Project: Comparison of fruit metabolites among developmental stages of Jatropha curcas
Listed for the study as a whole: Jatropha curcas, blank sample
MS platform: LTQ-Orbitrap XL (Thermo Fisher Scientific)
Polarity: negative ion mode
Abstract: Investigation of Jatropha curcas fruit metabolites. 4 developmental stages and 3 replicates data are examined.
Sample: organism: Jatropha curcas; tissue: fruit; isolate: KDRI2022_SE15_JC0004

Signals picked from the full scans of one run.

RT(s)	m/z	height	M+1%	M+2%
1284	933.051	3.3e5	-	-
1284	1203.117	1.6e5	151	-
1284	967.108	1.6e5	-	-
1284	1407.080	1.3e5	-	-
1284	355.212	8.9e4	-	-
1284	1194.110	8.5e4	121	-
1284	508.018	7.9e4	-	-
1284	250.072	7.8e4	-	-
1284	1006.044	7.5e4	-	-
1286	1212.123	4.4e5	110	-
1286	838.212	3.8e5	48	-
1286	525.079	3.4e5	25	22
1286	709.072	2.8e5	38	68
1286	979.213	1.8e5	-	-
1286	387.129	1.7e5	-	-
1286	1457.180	1.2e5	60	-
1286	337.092	1.1e5	-	-
1286	853.091	1.0e5	94	-
1286	552.098	8.0e4	-	-
1287	667.281	2.4e5	28	-
1287	403.197	1.4e5	-	-
1287	321.098	1.0e5	-	-
1287	967.113	8.9e4	-	-
1289	465.103	4.8e5	19	-
1289	569.223	2.4e5	30	-
1289	617.208	8.9e4	-	-
1289	511.108	7.6e4	-	-
1291	1165.083	6.6e5	47	20
1291	615.228	3.4e5	26	-
1291	582.038	2.5e5	75	-
1291	219.014	9.6e4	-	-
1293	595.165	2.6e5	26	-
1293	433.207	1.1e5	-	-
1293	509.223	1.0e5	-	-
1293	573.032	8.7e4	-	-
1293	979.066	8.7e4	38	-
1295	645.239	2.9e5	31	-
1295	823.340	2.3e5	53	-
1295	600.988	1.5e5	45	-
1295	497.202	1.1e5	-	-
1295	1020.067	8.6e4	-	-
1297	365.145	1.8e5	-	-
1297	952.077	1.5e5	-	-
1297	811.301	1.4e5	-	-
1297	1011.057	1.4e5	56	-
1297	345.155	1.0e5	-	-
1298	923.078	2.8e5	39	-
1298	969.322	2.7e5	54	-
1298	1035.074	1.1e5	85	-
1298	765.296	1.1e5	-	-
1298	359.134	7.7e4	-	-
1300	829.306	2.8e5	42	-
1300	1013.298	2.0e5	62	57
1300	221.045	1.1e5	-	-
1300	673.175	1.1e5	-	-
1300	880.700	1.0e5	-	-
1302	1142.438	3.0e5	80	-
1302	681.238	2.3e5	28	-
1302	597.181	8.7e4	-	-
1304	937.057	9.8e4	53	-
1306	199.055	7.7e4	-	-
1307	133.014	4.1e5	-	-
1307	438.930	3.3e5	-	-
1307	186.113	3.1e5	-	-
1307	194.988	2.1e5	-	-
1307	641.113	2.1e5	35	-
1307	539.249	1.9e5	-	-
1307	599.103	1.3e5	-	-
1307	441.931	1.1e5	-	-
1307	623.160	1.1e5	44	-
1307	323.098	9.8e4	-	-
1307	217.030	8.7e4	-	-
1307	321.024	7.5e4	-	-
1309	857.324	3.8e5	46	-
1309	217.108	1.4e5	-	-
1309	971.337	1.3e5	-	-
1309	834.274	1.2e5	-	-
1309	363.129	1.2e5	-	-
1311	401.181	7.2e5	19	-
1311	565.118	4.0e5	21	-
1311	942.258	1.8e5	-	-
1311	1206.433	1.2e5	70	-
1311	629.126	1.1e5	-	-
1311	544.048	1.1e5	51	-
1311	555.089	1.1e5	-	-
1311	813.119	8.7e4	-	-
1313	1017.205	1.3e5	67	-
1313	868.222	1.1e5	-	-
1313	811.301	8.8e4	-	-
1313	739.082	8.3e4	-	-
1313	744.134	8.1e4	-	-
1314	870.310	6.5e5	35	-
1314	683.254	4.9e5	38	-
1314	557.178	3.9e5	30	46
1314	1089.415	3.1e5	46	-
1314	741.170	2.9e5	41	79
1314	501.269	2.0e5	-	-
1314	477.139	1.8e5	-	-
1314	751.112	9.8e4	-	-
1314	623.115	8.6e4	-	-
1316	730.155	6.5e5	71	-
1316	780.206	4.8e5	37	-
1316	827.313	3.5e5	58	-
1316	531.243	3.5e5	23	-
1316	953.306	3.1e5	40	-
1316	477.066	3.1e5	18	-
1316	863.202	2.3e5	-	-
1316	651.066	2.0e5	33	65
1316	467.074	1.9e5	-	-
1316	477.103	1.5e5	-	-
1316	469.037	1.2e5	-	-
1316	1176.422	1.2e5	55	-
1316	863.290	9.4e4	-	-
1316	1047.282	8.6e4	52	-
1318	617.149	4.5e5	30	-
1318	883.212	2.9e5	97	-
1318	505.264	1.1e5	-	-
1318	1371.214	1.0e5	91	-
1318	469.070	9.4e4	-	-
1318	500.548	7.7e4	-	-
1318	480.041	7.4e4	-	-
1319	643.605	6.9e5	70	-
1319	579.035	3.6e5	70	-
1319	769.087	2.2e5	37	-
1319	488.036	2.1e5	46	-
1319	393.045	1.9e5	33	-
1319	1155.162	1.8e5	168	-
1319	722.186	1.7e5	-	-
1319	975.086	1.4e5	-	-
1319	384.040	1.2e5	-	-
1319	1409.667	1.1e5	-	-
1319	944.083	1.0e5	72	-
1319	621.124	1.0e5	-	-
1319	1288.218	8.6e4	-	-
1319	818.161	7.4e4	-	-
1321	487.039	6.5e5	46	-
1321	586.069	2.9e5	44	-
1321	951.073	2.1e5	-	-
1321	946.098	1.7e5	46	-
1321	1011.092	1.5e5	45	-
1321	295.118	1.0e5	-	-
1321	776.248	9.6e4	73	-
1321	617.077	7.8e4	-	-
1321	1114.164	7.7e4	-	-
1321	692.594	7.6e4	-	-
1322	935.077	4.2e5	45	20
1322	166.998	1.5e5	-	-
1322	453.037	1.3e5	63	-
1322	458.531	1.3e5	-	-
1322	953.589	1.3e5	-	-
1322	937.595	1.1e5	61	-
1322	581.186	9.5e4	-	-
1322	485.023	8.4e4	-	-
1322	1019.393	8.0e4	160	-
1324	597.217	4.0e5	33	-
1324	586.025	1.5e5	53	-
1324	494.029	1.1e5	50	-
1324	1101.067	1.0e5	51	-
1324	650.595	9.8e4	81	-
1326	443.286	2.2e5	-	-
1326	319.093	1.3e5	-	-
1326	509.223	1.2e5	-	-
1326	550.030	8.7e4	-	-
1326	983.062	8.4e4	-	-
1326	491.027	8.4e4	-	-
1326	991.060	7.5e4	-	-
1327	683.254	6.9e5	32	-
1327	989.064	3.6e5	-	-
1327	569.222	2.7e5	27	-
1327	559.035	2.6e5	-	-
1327	458.029	2.1e5	18	-
1327	692.093	1.1e5	-	-
1327	547.238	1.0e5	-	-
1327	557.236	9.8e4	-	-
1327	449.108	7.7e4	-	-
1327	870.367	7.6e4	-	-
1329	363.129	3.3e5	-	-
1329	1119.077	1.6e5	-	-
1329	615.228	1.6e5	-	-
1329	1169.139	1.2e5	97	-
1329	953.116	9.8e4	-	-
1329	521.259	9.3e4	-	-
1329	559.274	9.1e4	-	-
1329	1302.196	9.0e4	71	-
1329	953.055	8.2e4	-	-
1331	780.206	5.2e5	44	-
1331	863.202	3.8e5	42	-
1331	311.055	2.4e5	-	-
1331	494.093	1.6e5	-	-
1331	909.207	1.1e5	-	-
1331	1173.145	9.5e4	68	-
1331	765.296	9.4e4	-	-
1331	341.066	8.8e4	-	-
1331	499.084	8.4e4	-	-
1331	1385.192	7.9e4	-	-
1332	441.196	2.0e5	-	-
1332	990.068	1.5e5	-	-
1334	305.029	2.1e5	-	-
1334	571.071	1.9e5	-	-
1334	559.537	1.5e5	-	-
